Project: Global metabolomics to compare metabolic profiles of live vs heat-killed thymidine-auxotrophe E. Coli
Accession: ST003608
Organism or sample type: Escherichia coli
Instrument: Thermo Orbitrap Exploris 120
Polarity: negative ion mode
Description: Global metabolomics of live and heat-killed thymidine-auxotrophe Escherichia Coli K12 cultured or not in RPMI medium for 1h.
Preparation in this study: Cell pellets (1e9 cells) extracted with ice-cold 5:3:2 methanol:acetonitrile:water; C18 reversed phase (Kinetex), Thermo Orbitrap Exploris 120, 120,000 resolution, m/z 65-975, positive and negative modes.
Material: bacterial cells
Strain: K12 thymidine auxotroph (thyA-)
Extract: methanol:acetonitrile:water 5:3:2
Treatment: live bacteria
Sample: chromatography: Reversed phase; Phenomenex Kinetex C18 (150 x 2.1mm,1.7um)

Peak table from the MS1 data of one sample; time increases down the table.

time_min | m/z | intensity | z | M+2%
2.20 | 594.392 | 1.4e5 | - | -
2.21 | 535.413 | 7.6e5 | - | -
2.21 | 469.293 | 6.5e5 | - | -
2.21 | 339.236 | 5.6e5 | - | -
2.21 | 417.268 | 5.5e5 | - | -
2.21 | 704.595 | 3.4e5 | - | -
2.21 | 501.220 | 3.2e5 | - | -
2.21 | 545.264 | 3.2e5 | - | -
2.21 | 619.494 | 3.1e5 | - | -
2.21 | 439.256 | 3.0e5 | - | -
2.21 | 121.016 | 2.3e5 | - | -
2.21 | 439.183 | 2.1e5 | - | -
2.21 | 363.274 | 2.0e5 | - | -
2.21 | 555.267 | 2.0e5 | - | -
2.21 | 548.425 | 1.7e5 | - | -
2.21 | 429.245 | 4.9e5 | - | -
2.21 | 405.286 | 4.7e5 | - | -
2.21 | 378.301 | 3.4e5 | - | -
2.21 | 345.283 | 3.2e5 | - | -
2.21 | 495.300 | 2.6e5 | - | -
2.21 | 501.201 | 2.3e5 | - | -
2.21 | 528.255 | 1.9e5 | - | -
2.21 | 405.296 | 1.4e5 | - | -
2.22 | 362.282 | 6.0e5 | - | -
2.22 | 408.269 | 5.3e5 | 1 | -
2.22 | 65.015 | 2.6e5 | - | -
2.22 | 605.446 | 2.1e5 | - | -
2.22 | 372.294 | 1.9e5 | - | -
2.22 | 419.169 | 1.5e5 | - | -
2.22 | 343.267 | 6.3e5 | - | -
2.22 | 780.593 | 3.8e5 | - | -
2.22 | 219.088 | 2.1e5 | - | -
2.23 | 390.276 | 3.8e5 | - | -
2.23 | 417.208 | 3.3e5 | - | -
2.23 | 76.398 | 2.3e5 | - | -
2.23 | 147.959 | 2.3e5 | - | -
2.23 | 515.235 | 2.0e5 | - | -
2.23 | 241.073 | 7.2e5 | - | -
2.23 | 381.195 | 7.0e5 | - | -
2.23 | 450.297 | 6.9e5 | 1 | -
